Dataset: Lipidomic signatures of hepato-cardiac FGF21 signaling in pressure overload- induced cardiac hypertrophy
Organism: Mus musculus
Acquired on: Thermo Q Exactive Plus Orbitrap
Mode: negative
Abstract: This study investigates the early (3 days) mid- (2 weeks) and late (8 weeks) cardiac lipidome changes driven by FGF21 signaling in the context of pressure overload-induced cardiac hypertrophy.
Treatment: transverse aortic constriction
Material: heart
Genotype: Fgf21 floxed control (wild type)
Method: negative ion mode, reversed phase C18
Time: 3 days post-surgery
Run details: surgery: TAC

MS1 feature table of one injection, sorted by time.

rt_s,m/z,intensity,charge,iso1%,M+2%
1007,218.9881,1.1e5,-,-,-
1010,220.8325,9.2e4,-,-,-
1012,437.0235,7.2e4,-,-,-
1012,904.8357,1.5e5,1,51,-
1012,188.9972,6.9e4,-,-,-
1014,930.8519,1.4e5,1,50,-
1014,405.0172,8.5e4,-,-,-
1014,339.7885,8.0e4,-,-,-
1014,294.9506,1.2e5,-,-,-
1014,198.8964,6.7e4,-,-,-
1014,314.8609,6.4e4,-,-,-
1014,349.8173,6.3e4,-,-,-
1015,218.8769,3.3e5,-,-,-
1015,342.8557,2.8e5,-,-,-
1015,202.8564,2.6e5,-,-,-
1015,198.9410,2.3e5,-,-,-
1015,162.8413,2.1e5,-,-,-
1015,341.8580,2.0e5,-,-,-
1015,187.0966,1.9e5,-,-,-
1015,203.9402,1.6e5,-,-,-
1015,256.9065,1.6e5,-,-,-
1015,215.0919,1.5e5,-,-,-
1015,241.8564,1.4e5,-,-,-
1015,199.8484,1.4e5,-,-,-
1015,174.8262,1.3e5,-,-,-
1015,261.9143,1.3e5,-,-,-
1015,331.8295,1.3e5,-,-,-
1015,156.8970,1.2e5,-,-,-
1015,210.9160,1.1e5,-,-,-
1015,213.8650,1.1e5,-,-,-
1015,169.8303,1.0e5,-,-,-
1015,316.8630,9.9e4,-,-,-
1015,351.0092,8.0e4,-,-,-
1015,185.8940,7.9e4,-,-,-
1015,215.1283,7.4e4,-,-,-
1015,196.9007,7.3e4,-,-,-
1015,186.8456,6.8e4,-,-,-
1015,447.0277,6.3e4,-,-,-
1015,240.8707,6.2e4,-,-,-
1015,237.8710,6.2e4,-,-,-
1017,197.9623,3.2e5,-,-,-
1017,174.8279,2.7e5,-,-,-
1017,201.9400,2.6e5,-,-,-
1017,183.8969,2.4e5,-,-,-
1017,242.1761,2.2e5,-,-,-
1017,173.8680,2.0e5,-,-,-
1017,312.7695,1.8e5,-,-,-
1017,226.9088,1.7e5,-,-,-
1017,314.7666,1.7e5,-,-,-
1017,206.9417,1.7e5,-,-,-
1017,340.8601,1.6e5,-,-,-
1017,213.9104,1.3e5,-,-,-
1017,332.8273,1.3e5,-,-,-
1017,275.1657,1.2e5,-,-,-
1017,175.8651,1.2e5,-,-,-
1017,173.0808,1.2e5,-,-,-
1017,322.7982,1.1e5,-,-,-
1017,724.4868,1.1e5,2,68,-
1017,243.1601,1.1e5,-,-,-
1017,223.9841,1.0e5,-,-,-
1017,291.0077,1.0e5,-,-,-
1017,387.0268,9.9e4,-,-,-
1017,324.7953,9.8e4,-,-,-
1017,243.8535,9.7e4,-,-,-
1017,343.8533,9.5e4,-,-,-
1017,182.9184,9.4e4,-,-,-
1017,248.9604,9.4e4,-,-,-
1017,176.8250,8.5e4,-,-,-
1017,164.8880,8.3e4,-,-,-
1017,206.9720,7.8e4,-,-,-
1017,455.0143,7.6e4,-,-,-
1017,329.9023,7.2e4,-,-,-
1017,162.8872,6.9e4,-,-,-
1017,723.4795,6.7e4,2,108,-
1017,346.8789,6.7e4,-,-,-
1017,228.9043,6.4e4,-,-,-
1018,220.8725,3.2e5,-,-,-
1018,193.8528,1.6e5,-,-,-
1018,251.8853,1.0e5,-,-,-
1018,337.0300,8.3e4,-,-,-
1018,227.9066,8.2e4,-,-,-
1018,166.8338,7.8e4,-,-,-
1018,415.0218,7.7e4,-,-,-
1018,451.0393,7.6e4,-,-,-
1018,183.9162,6.9e4,-,-,-
1018,224.8810,2.2e5,-,-,-
1018,164.8383,1.9e5,-,-,-
1018,185.9102,1.4e5,-,-,-
1018,268.8758,1.3e5,-,-,-
1018,229.8042,1.3e5,-,-,-
1018,259.0012,1.1e5,-,-,-
1018,204.9128,1.0e5,-,-,-
1018,391.0018,8.3e4,-,-,-
1018,209.0036,7.3e4,-,-,-
1018,341.7854,6.4e4,-,-,-
1019,209.8221,1.7e5,-,-,-
1019,201.8472,1.0e5,-,-,-
1019,226.8251,9.2e4,-,-,-
1019,323.0140,8.9e4,-,-,-
1019,295.8947,6.5e4,-,-,-
1019,170.8864,6.3e4,-,-,-
1020,314.8661,2.7e5,-,-,-
1020,341.9406,1.2e5,-,-,-
1020,276.9236,7.6e4,-,-,-
1020,280.9141,7.0e4,-,-,-
1020,341.8850,1.4e5,-,-,-
1020,283.7818,8.2e4,-,-,-
1020,340.8871,7.0e4,-,-,-
1021,339.0089,7.3e4,-,-,-
1021,279.8721,8.4e4,-,-,-
1022,277.8750,2.6e5,-,-,-
1022,918.8515,6.4e4,-,-,-
1022,501.0365,6.4e4,-,-,-
1023,341.0045,9.8e4,-,-,-
1023,402.8815,7.7e4,-,-,-
1026,200.8506,6.8e4,-,-,-
1026,199.8503,3.2e5,-,-,-
1026,401.8814,2.1e5,-,-,-
1026,221.8293,1.3e5,-,-,-
1026,332.9987,7.6e4,-,-,-
1026,278.8752,6.6e4,-,-,-
1028,218.9881,1.1e5,-,-,-
1031,932.8674,1.8e5,1,70,-
1035,191.8559,1.8e5,-,-,-
1035,253.7939,1.6e5,-,-,-
1035,193.8529,1.4e5,-,-,-
1035,183.9257,1.3e5,-,-,-
1035,236.8167,1.3e5,-,-,-
1035,255.7910,9.4e4,-,-,-
1035,294.8969,9.3e4,-,-,-
1035,216.9335,6.5e4,-,-,-
1035,177.8590,6.5e4,-,-,-
1035,204.9129,6.3e4,-,-,-
1036,191.8576,3.4e5,-,-,-
1036,194.8525,3.4e5,-,-,-
1036,218.8769,2.8e5,1,12,-
1036,217.9004,2.5e5,-,-,-
1036,164.8383,1.6e5,-,-,-
1036,162.8413,1.6e5,-,-,-
1036,246.8950,1.4e5,-,-,-
1036,268.8758,1.2e5,-,-,-
1036,174.8262,1.1e5,-,-,-
1036,241.8564,1.0e5,-,-,-
1036,249.8920,9.5e4,-,-,-
1036,197.9623,9.2e4,-,-,-
1036,183.8969,9.1e4,-,-,-
1036,231.8013,9.0e4,-,-,-
1036,235.8198,9.0e4,-,-,-
1036,356.9150,8.2e4,-,-,-
1036,342.8558,7.8e4,-,-,-
1036,280.9141,6.7e4,-,-,-
1036,156.8970,6.3e4,-,-,-
1036,200.8872,6.3e4,-,-,-
1037,563.0334,6.2e4,-,-,-
1038,224.8810,1.2e5,-,-,-
1039,268.9859,7.8e4,-,-,-
1041,180.9884,9.9e4,-,-,-
1049,960.8986,7.8e4,-,-,-
1052,218.9881,1.2e5,-,-,-
1054,186.9979,6.6e4,-,-,-
1056,162.9977,6.7e4,-,-,-
1058,226.9945,8.9e4,-,-,-
1059,276.9918,6.4e4,-,-,-
1065,224.8811,7.8e4,-,-,-
1068,308.9984,6.8e4,-,-,-
1069,218.9881,1.2e5,-,-,-
1076,286.0107,7.5e4,-,-,-
1078,218.9881,1.1e5,-,-,-
1079,222.8840,3.3e5,-,-,-
1085,323.8119,7.8e4,-,-,-
1085,443.8239,6.3e4,-,-,-
1087,286.0107,9.8e4,-,-,-
1087,224.8811,8.9e4,-,-,-
1087,288.0078,6.6e4,-,-,-
1090,325.1809,6.7e4,-,-,-
1090,1190.0643,1.7e5,1,98,47
1093,319.8176,1.8e5,1,13,-
1094,164.8384,6.4e4,-,-,-
1098,194.9879,7.8e4,-,-,-
1106,321.8148,1.6e5,-,-,-
1106,160.8409,7.0e4,-,-,-
1106,255.8223,6.4e4,-,-,-
1107,155.8645,2.1e5,-,-,-
1107,164.8383,9.9e4,-,-,-
1107,162.8413,9.4e4,-,-,-
1107,261.7754,1.1e5,-,-,-
1107,505.3333,9.0e4,-,-,-
1108,193.8148,1.0e5,-,-,-
1108,379.2695,7.6e4,-,-,-
1109,263.7725,1.1e5,-,-,-
1109,609.5585,9.2e4,-,-,-
1109,581.5274,1.1e5,-,-,-
1112,222.8840,3.1e5,-,-,-
1113,340.2040,6.9e4,-,-,-
1116,1326.1885,3.1e5,1,101,57
1116,311.1641,7.1e4,-,-,-
1117,153.8674,3.3e5,-,-,-
1117,164.8384,1.0e5,-,-,-
1119,218.9881,9.0e4,-,-,-
1122,459.3277,8.6e4,-,-,-
1122,286.0109,8.7e4,-,-,-
1123,207.1384,1.3e5,-,-,-
1123,218.9881,9.0e4,-,-,-
1124,180.8586,7.8e4,-,-,-
1128,201.8013,2.1e5,-,-,-
1128,339.2007,3.2e5,-,-,-
1129,297.1535,1.7e5,1,19,-
1130,164.8383,7.4e4,-,-,-
1133,164.8384,6.4e4,-,-,-
1138,422.3286,1.5e5,1,34,-
1139,187.9410,1.9e5,-,-,-
1139,450.3597,7.4e4,-,-,-
1139,197.8514,3.4e5,-,-,-
1139,195.8544,2.7e5,-,-,-
1139,174.8280,2.0e5,-,-,-
1139,172.8309,1.8e5,-,-,-
1139,174.8262,9.2e4,-,-,-
1140,206.9720,1.5e5,-,-,-
1140,197.9624,6.4e4,-,-,-
1142,248.9605,3.2e5,-,-,-
1142,316.9485,2.3e5,-,-,-
1142,452.9235,1.7e5,-,-,-
1142,520.9109,1.6e5,-,-,-
1142,384.9364,1.4e5,-,-,-
1142,396.8917,1.2e5,-,-,-
1142,180.9722,1.2e5,-,-,-
1142,532.8666,7.2e4,-,-,-
1142,533.8643,6.7e4,-,-,-
1142,464.8791,6.3e4,-,-,-
1143,588.8987,1.4e5,-,-,-
1143,724.8739,7.0e4,-,-,-
1143,397.8896,3.0e5,-,-,-
1143,186.1027,2.6e5,-,-,-
1144,249.9782,1.2e5,-,-,-
1144,329.9025,1.1e5,-,-,-
1144,465.8766,6.2e4,-,-,-
1144,261.9143,9.5e4,-,-,-
1144,226.9625,8.7e4,-,-,-
1146,356.9150,1.5e5,-,-,-
1146,157.8998,8.8e4,-,-,-
1146,511.8666,6.3e4,-,-,-
1147,326.8889,3.2e5,1,29,-
1147,222.8403,2.3e5,-,-,-
1148,401.8813,2.1e5,-,-,-
1148,301.9559,1.2e5,1,23,-
1149,216.8455,1.5e5,-,-,-
1149,242.9057,1.5e5,-,-,-
1149,417.8764,1.3e5,1,36,15
1149,288.9039,1.0e5,-,-,-
1149,243.9135,9.8e4,-,-,-
1150,283.7817,7.7e4,1,31,-
1151,212.9101,2.9e5,-,-,-
1151,478.8304,1.2e5,1,19,-
1151,229.8612,2.1e5,-,-,-
1152,183.8551,8.7e4,-,-,-
1152,402.8814,6.7e4,-,-,-
1152,627.7591,6.9e4,-,-,-
1155,280.9140,1.3e5,-,-,-
1155,192.9280,2.4e5,-,-,-
1155,266.8619,9.5e4,-,-,-
1158,212.9101,2.5e5,-,-,-
1162,212.9101,2.5e5,-,-,-
